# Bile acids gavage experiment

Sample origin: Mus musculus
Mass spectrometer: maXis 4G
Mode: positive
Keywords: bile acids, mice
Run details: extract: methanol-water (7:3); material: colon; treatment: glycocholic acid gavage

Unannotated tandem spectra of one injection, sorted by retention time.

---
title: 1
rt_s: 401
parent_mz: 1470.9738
MZ: [480.2952,496.3366,497.3379,498.3345,522.3445,523.3595,546.3436,959.6140,960.6342,975.6218,991.6714,992.6769,993.6705,997.6128]
intensity: [6,100,24,6,17,6,6,6,6,11,87,36,7,7]

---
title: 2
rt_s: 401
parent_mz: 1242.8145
MZ: [480.3045,496.3383,497.3422,498.3546,499.3470,518.3256,522.3559,546.3544,991.6550,992.6573,997.6624,1013.6606,1014.6638,1017.6721]
intensity: [10,100,36,7,7,13,14,8,5,5,5,10,9,5]

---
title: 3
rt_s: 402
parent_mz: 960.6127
MZ: [184.0718,216.0612,308.2934,339.2857,340.2885,419.2527,462.2938,463.2971,480.3044,481.3078,482.3101,496.3369,522.3516,523.3559]
intensity: [2,2,2,30,7,3,18,5,100,26,4,1,6,1]

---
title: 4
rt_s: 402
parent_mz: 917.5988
MZ: [216.0609,266.2809,308.2903,339.2855,340.2888,419.2514,420.2846,438.2938,439.2982,462.2929,463.2961,480.3040,481.3066,482.3109]
intensity: [2,3,3,42,10,4,3,53,12,20,5,100,26,5]

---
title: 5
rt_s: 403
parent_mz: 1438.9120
MZ: [339.2853,462.2933,480.3048,481.3096,482.3109,496.3369,497.3409,502.2909,518.3199,522.3497,523.3563,959.6072,960.6083,961.6063]
intensity: [2,2,100,29,6,19,4,3,3,38,10,17,12,2]

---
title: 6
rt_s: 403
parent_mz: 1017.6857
MZ: [104.1079,184.0712,478.3269,496.3348,497.3387,498.3388,518.3170,519.3194,522.3513,523.3533,524.3525,544.3351,625.4497,1017.6815]
intensity: [13,21,3,98,30,4,16,6,100,27,4,4,3,36]

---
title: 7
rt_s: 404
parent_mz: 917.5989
MZ: [216.0614,266.2812,308.2903,339.2853,340.2881,419.2518,420.2828,438.2937,439.2979,462.2936,463.2965,480.3039,481.3070,482.3075]
intensity: [2,3,3,49,10,5,4,49,11,23,5,100,27,4]

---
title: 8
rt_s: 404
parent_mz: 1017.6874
MZ: [104.1077,184.0721,496.3360,497.3391,498.3420,504.3420,518.3207,522.3514,523.3557,524.3575,544.3314,599.4369,625.4527,1017.6861]
intensity: [11,13,96,26,4,2,5,100,25,6,3,3,2,47]

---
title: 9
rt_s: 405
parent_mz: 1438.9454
MZ: [184.0693,463.3275,480.3020,481.3210,482.2987,496.3357,522.3534,523.3517,524.3594,959.6002,960.6136,1001.6305,1001.6779,1002.6608]
intensity: [1,1,19,3,2,3,100,26,7,4,4,3,4,2]

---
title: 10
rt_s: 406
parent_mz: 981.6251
MZ: [104.1060,184.0717,480.3122,481.3442,496.3374,497.3397,498.3455,502.2860,503.2888,503.3207,522.3467,523.3574,544.3339,545.3381]
intensity: [12,24,8,6,24,19,11,36,9,8,23,11,100,27]

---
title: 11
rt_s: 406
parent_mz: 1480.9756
MZ: [496.3409,497.3400,522.2857,522.3525,523.3562,524.3433,975.6384,1001.6583,1002.6550,1003.6499,1039.6669,1043.6984,1044.7067,1045.7119]
intensity: [3,2,3,100,23,4,2,20,14,5,2,12,5,4]

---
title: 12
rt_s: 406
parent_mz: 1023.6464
MZ: [104.1086,184.0746,485.2649,496.3399,497.3444,498.3401,502.3254,518.3210,522.3550,523.3574,524.3616,544.3356,545.3392,546.3459]
intensity: [19,8,6,10,11,5,10,6,28,13,5,100,28,7]

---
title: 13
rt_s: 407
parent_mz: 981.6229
MZ: [104.1080,481.3514,485.2553,496.3366,497.3393,498.3376,502.2865,502.3212,503.2957,503.3287,518.3102,522.3544,544.3345,545.3439]
intensity: [21,11,13,27,19,14,50,41,13,11,11,18,100,29]

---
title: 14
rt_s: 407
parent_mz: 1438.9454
MZ: [480.3076,480.3416,481.3131,481.3465,496.3465,497.3365,518.3170,522.3530,523.3557,524.3640,525.3585,959.5987,959.6417,1001.6719]
intensity: [31,25,7,8,10,3,5,100,34,4,4,3,3,6]

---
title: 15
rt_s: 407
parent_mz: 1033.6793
MZ: [438.2963,480.3062,480.3340,496.3420,510.3575,518.3220,522.3525,523.3522,524.3606,544.3356,545.3350,552.2932,596.3636,1031.7046]
intensity: [6,4,5,5,11,10,100,35,6,32,8,5,10,33]

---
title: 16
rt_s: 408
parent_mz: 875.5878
MZ: [97.0590,104.1098,165.1284,184.0701,266.2839,284.2863,420.2829,438.2996,439.2938,440.3055,485.2576,502.3223,518.3182,544.3266]
intensity: [5,5,5,6,10,8,10,100,18,9,5,7,10,14]

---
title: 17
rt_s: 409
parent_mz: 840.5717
MZ: [104.1075,105.1072,146.9834,184.0706,327.2909,353.1865,485.2641,486.2611,518.3188,522.3574,544.3340,545.3381,546.3484,569.3384]
intensity: [31,3,5,3,2,2,22,7,4,4,100,30,8,2]

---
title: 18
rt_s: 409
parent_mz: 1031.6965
MZ: [104.1061,184.0714,485.2667,510.3539,511.3584,518.3163,522.2819,522.3542,523.3594,524.3627,532.3474,544.3347,545.3466,1031.7002]
intensity: [24,30,6,49,6,15,5,100,28,9,6,44,8,10]

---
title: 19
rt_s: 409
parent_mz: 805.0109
MZ: [104.1054,139.1145,184.0717,259.1571,485.2625,486.2704,502.3084,518.3203,522.3528,544.2838,544.3344,545.3376,546.3480,572.3468]
intensity: [11,5,13,4,6,7,9,10,25,10,100,26,7,5]

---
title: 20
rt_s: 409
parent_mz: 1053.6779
MZ: [480.2991,480.3431,481.3131,496.3309,519.3163,522.3546,523.3602,532.3544,544.3357,545.3380,548.3650,571.3553,572.3699,1053.6749]
intensity: [18,17,14,11,10,60,26,13,100,28,10,10,37,12]

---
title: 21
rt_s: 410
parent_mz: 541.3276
MZ: [86.0974,104.1075,146.9818,155.0095,184.0761,339.2867,475.2100,485.2615,486.2681,504.3445]
intensity: [3,38,8,1,1,6,1,100,9,1]

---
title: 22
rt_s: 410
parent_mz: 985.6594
MZ: [104.1081,184.0723,464.3128,465.3113,480.3392,496.3405,502.3136,504.3440,518.3192,519.3256,522.3524,523.3561,524.3600,544.3362]
intensity: [6,7,10,2,2,2,1,3,5,2,100,26,4,4]

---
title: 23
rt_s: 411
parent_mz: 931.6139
MZ: [173.0208,292.2993,327.2865,328.2933,446.3028,447.3112,450.2961,464.3116,465.3138,466.3195,468.3059,469.3119,496.3351,497.3375]
intensity: [3,7,27,4,7,4,10,100,39,7,37,14,10,4]

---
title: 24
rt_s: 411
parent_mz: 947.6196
MZ: [339.2874,340.2944,443.2506,462.2923,464.3110,465.3147,468.3065,480.3083,480.3435,481.3100,481.3421,482.3454,486.2934,487.2950]
intensity: [27,15,14,15,49,22,18,69,100,35,40,16,77,22]

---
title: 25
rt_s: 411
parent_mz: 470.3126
MZ: [95.0866,96.0916,98.9862,109.1040,135.1201,155.0090,293.3064,296.2949,297.2949,327.2323,327.2893,328.2909,329.2904,468.3702]
intensity: [9,3,8,3,4,5,3,30,11,5,100,33,8,3]

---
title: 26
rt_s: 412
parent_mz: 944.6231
MZ: [216.0637,339.2878,340.2888,419.2585,443.2474,446.2994,462.3006,464.3103,465.3161,480.3093,481.3054,481.3455,482.3367,486.2896]
intensity: [7,36,10,5,10,7,13,71,14,100,31,21,8,20]

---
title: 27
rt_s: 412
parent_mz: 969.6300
MZ: [184.0724,365.3020,366.3030,464.3108,465.3145,486.2898,488.3172,502.3280,506.3208,507.3297,508.2758,508.3721,510.3527,511.3507]
intensity: [19,57,21,59,20,19,28,17,100,27,38,66,79,17]

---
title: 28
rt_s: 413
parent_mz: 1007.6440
MZ: [104.1073,184.0753,464.3131,480.3055,485.2626,486.2874,496.3319,510.3494,518.3135,522.3513,544.3330,545.3375,546.2801,548.3653]
intensity: [10,17,9,8,8,8,8,12,6,13,100,30,29,8]

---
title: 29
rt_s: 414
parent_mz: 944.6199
MZ: [104.1074,184.0715,339.2875,340.2865,462.2971,463.2914,464.3090,480.3068,481.3063,486.2941,506.3610,510.3505,532.3325,544.3390]
intensity: [15,16,50,11,25,11,87,100,36,32,11,64,23,10]

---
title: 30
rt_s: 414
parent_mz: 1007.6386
MZ: [104.1084,184.0712,496.3333,510.3547,511.3574,518.3145,522.3442,532.3302,533.3476,544.3329,545.3413,546.2785,548.3665,549.3723]
intensity: [49,26,21,70,27,16,18,49,16,100,19,17,79,18]

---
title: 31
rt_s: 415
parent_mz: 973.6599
MZ: [104.1082,184.0723,365.3006,464.3135,465.3132,492.3434,506.3288,506.3573,507.3401,508.3700,510.3528,511.3566,512.3620,532.3361]
intensity: [7,5,4,7,3,2,13,18,7,5,100,22,4,3]

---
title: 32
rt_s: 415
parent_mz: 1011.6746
MZ: [104.1076,184.0737,506.3545,507.3549,508.3721,510.3528,522.3533,528.3361,532.3384,544.3328,546.2787,548.3707,549.3732,550.3734]
intensity: [10,11,23,6,4,26,5,5,7,10,4,100,29,4]

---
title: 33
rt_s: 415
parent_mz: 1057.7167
MZ: [104.1074,184.0733,464.3200,506.3583,510.3553,511.3611,532.3424,544.3337,545.3476,548.3689,549.3738,570.3514,1053.7084,1057.7056]
intensity: [25,14,10,14,43,6,14,10,5,100,30,15,8,13]

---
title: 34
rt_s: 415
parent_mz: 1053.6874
MZ: [104.1079,184.0720,506.3562,507.3623,510.3524,528.3436,530.3567,532.3335,533.3382,544.3383,548.3079,548.3700,549.3714,570.3476]
intensity: [14,10,20,7,14,5,5,18,6,18,5,100,30,15]

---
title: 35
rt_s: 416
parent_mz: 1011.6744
MZ: [104.1083,184.0714,506.3539,507.3596,510.3523,528.3394,530.3564,532.3297,544.3399,545.3398,548.3701,549.3743,550.3759,570.3480]
intensity: [12,8,29,9,16,5,4,6,11,5,100,28,5,5]

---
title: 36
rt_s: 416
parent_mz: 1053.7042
MZ: [104.1066,506.3572,507.3617,508.3739,510.3538,528.3431,532.3385,544.3323,545.3440,548.3696,549.3759,550.3746,570.3524,571.3576]
intensity: [18,31,10,5,11,10,16,25,11,100,28,10,17,9]

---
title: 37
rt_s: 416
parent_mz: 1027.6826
MZ: [104.1098,184.0696,485.2722,506.3604,507.3699,510.3514,522.3553,523.3568,532.3422,533.3336,544.3369,548.3683,549.3730,570.3509]
intensity: [53,28,14,59,12,17,100,35,14,13,30,75,32,25]

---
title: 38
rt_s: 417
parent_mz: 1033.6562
MZ: [104.1060,184.0746,464.3064,510.3579,522.3474,523.3584,528.3313,532.3401,548.3641,549.3742,570.3486,571.3502,572.3722,1031.6967]
intensity: [36,18,52,73,34,26,19,27,30,16,100,32,23,17]

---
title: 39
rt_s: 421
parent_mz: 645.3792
MZ: [122.0612,124.0764,152.0730,188.0915,189.0979,206.0965,207.1064,220.0350,341.3031,342.3069,343.3191,560.3304,561.3244,626.3644]
intensity: [8,7,10,57,11,16,9,12,100,16,10,19,12,8]

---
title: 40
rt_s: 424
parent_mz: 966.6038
MZ: [104.1059,106.0519,313.2715,314.2739,339.2830,341.3011,342.3076,449.2658,465.3088,467.2725,482.3210,483.3255,504.3036,507.2638]
intensity: [2,2,35,3,2,100,25,5,2,4,26,10,4,3]

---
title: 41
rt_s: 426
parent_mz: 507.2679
MZ: [95.0876,104.1090,120.9664,124.9987,176.9910,181.0274,184.0719,195.0011,269.0354,313.2691,314.2738,341.3005,415.2174,507.2682]
intensity: [9,16,10,20,38,16,100,80,10,49,9,14,9,21]

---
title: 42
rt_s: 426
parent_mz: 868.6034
MZ: [86.0978,146.9809,184.0741,224.1034,341.3070,365.3080,487.2740,488.2775,489.2837,546.2844,546.3514,547.2882,547.3532,548.3573]
intensity: [2,5,4,1,3,1,33,8,1,5,100,1,28,9]

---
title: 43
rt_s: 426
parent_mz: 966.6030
MZ: [313.2721,314.2778,341.3033,342.3053,343.3158,449.2647,464.3176,467.2735,482.3224,483.3294,487.2708,524.3634,546.3476,547.3581]
intensity: [22,3,100,29,8,4,6,3,32,18,4,4,25,7]

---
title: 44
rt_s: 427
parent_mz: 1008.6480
MZ: [104.1084,184.0322,184.0726,185.0757,341.3061,342.3127,506.3564,524.3677,525.3730,526.2878,526.3843,529.2439,546.3538,547.3485]
intensity: [2,2,100,5,6,1,2,92,26,2,5,3,8,4]

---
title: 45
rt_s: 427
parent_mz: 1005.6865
MZ: [184.0728,185.0767,341.2995,482.3199,483.3236,506.3638,522.3544,524.3694,525.3729,526.2816,526.3789,546.3514,547.3415,547.3657]
intensity: [73,4,3,5,1,2,2,100,23,2,4,6,1,1]

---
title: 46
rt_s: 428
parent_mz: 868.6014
MZ: [86.0986,123.0342,146.9821,184.0742,300.1066,341.3013,487.2762,488.2783,489.2909,527.2927,544.3405,546.3504,547.3508,548.3606]
intensity: [3,2,10,2,2,3,28,10,2,2,3,100,25,7]

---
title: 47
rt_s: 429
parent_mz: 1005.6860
MZ: [184.0718,185.0750,341.3025,464.3112,482.3189,483.3279,504.3011,522.3533,524.3681,525.3694,526.2861,526.3734,527.2890,546.3530]
intensity: [53,3,5,3,14,5,3,4,100,26,11,4,5,3]

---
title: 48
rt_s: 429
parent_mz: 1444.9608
MZ: [341.3027,464.3087,482.3206,483.3234,484.3280,963.6376,964.6405,965.6416]
intensity: [1,3,100,24,4,29,15,4]

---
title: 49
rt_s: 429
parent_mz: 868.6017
MZ: [104.1062,136.0799,141.0724,146.9821,339.2785,341.2999,482.3124,482.3477,487.2790,488.2850,526.2913,546.3514,547.3454,548.3301]
intensity: [6,4,4,9,3,10,5,6,29,10,3,100,22,5]

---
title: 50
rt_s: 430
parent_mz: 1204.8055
MZ: [341.3047,464.3144,482.3225,483.3252,484.3300,963.5285,963.6404,964.6412,965.6492,966.6362]
intensity: [2,2,100,26,5,1,33,19,5,2]

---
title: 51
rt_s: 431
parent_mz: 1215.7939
MZ: [341.2991,464.3089,482.2561,482.3207,483.3251,484.3297,504.3046,505.3087,963.6292,964.6492,965.6581,985.6251,986.6157,987.6305]
intensity: [6,8,6,100,30,6,72,22,25,12,8,22,10,7]

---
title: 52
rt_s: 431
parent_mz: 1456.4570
MZ: [482.3182,483.3188,484.3306,496.3285,504.3112,510.3558,524.3601,963.5128,963.6487,964.6404,965.6416,985.6277,986.6431]
intensity: [100,14,5,6,30,8,14,8,58,30,17,20,16]

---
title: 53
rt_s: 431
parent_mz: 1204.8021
MZ: [341.3076,464.2534,464.3110,482.2181,482.3238,483.3250,484.3285,485.3230,546.3486,963.5323,963.6422,964.6428,965.6393,966.6562]
intensity: [2,2,3,2,100,23,13,1,2,2,29,11,5,2]

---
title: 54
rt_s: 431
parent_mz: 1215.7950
MZ: [482.3217,483.3251,484.3175,504.3010,505.3063,506.3026,524.3687,963.6526,964.6375,965.6414,966.6600,985.6213,986.6401,987.6217]
intensity: [100,24,4,35,7,8,8,19,18,5,6,19,8,14]

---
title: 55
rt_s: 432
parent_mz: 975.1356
MZ: [464.3057,482.3227,483.3285,484.3234,490.3247,495.3197,496.3318,497.3466,504.3033,505.3116,506.3069,524.3644,546.3498,547.3583]
intensity: [7,61,17,8,9,18,32,15,100,23,9,9,28,17]

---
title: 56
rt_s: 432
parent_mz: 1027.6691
MZ: [104.1076,184.0739,341.3032,487.2807,504.3099,524.3682,525.3768,546.2397,546.3493,547.2913,547.3522,548.2979,548.3582,549.3563]
intensity: [9,2,2,7,3,15,4,1,100,2,30,2,7,1]

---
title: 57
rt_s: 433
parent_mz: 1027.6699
MZ: [104.1076,184.0719,487.2807,488.2850,506.3557,524.3657,525.3788,546.3502,547.3539,548.3588]
intensity: [12,3,6,1,1,14,3,100,29,5]

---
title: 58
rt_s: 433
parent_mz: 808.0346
MZ: [104.1087,184.0731,341.2968,482.3210,483.3283,487.2748,489.2760,524.3627,546.2260,546.2858,546.3516,547.3567,548.3610,549.3720]
intensity: [15,5,2,2,3,8,1,6,2,2,100,31,7,1]

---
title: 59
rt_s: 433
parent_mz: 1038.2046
MZ: [104.1071,184.0711,482.3128,524.3688,525.3722,526.3734,546.3491,547.3511,548.3616,1027.6792,1028.6819,1029.6689]
intensity: [2,1,1,79,24,6,100,23,7,6,3,1]

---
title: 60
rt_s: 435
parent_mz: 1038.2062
MZ: [104.1115,184.0717,368.3253,506.3553,524.2894,524.3680,525.3726,526.2986,526.3714,546.3513,547.3551,548.3610,1027.6672,1028.6781]
intensity: [4,2,2,1,2,83,21,3,5,100,25,6,4,2]
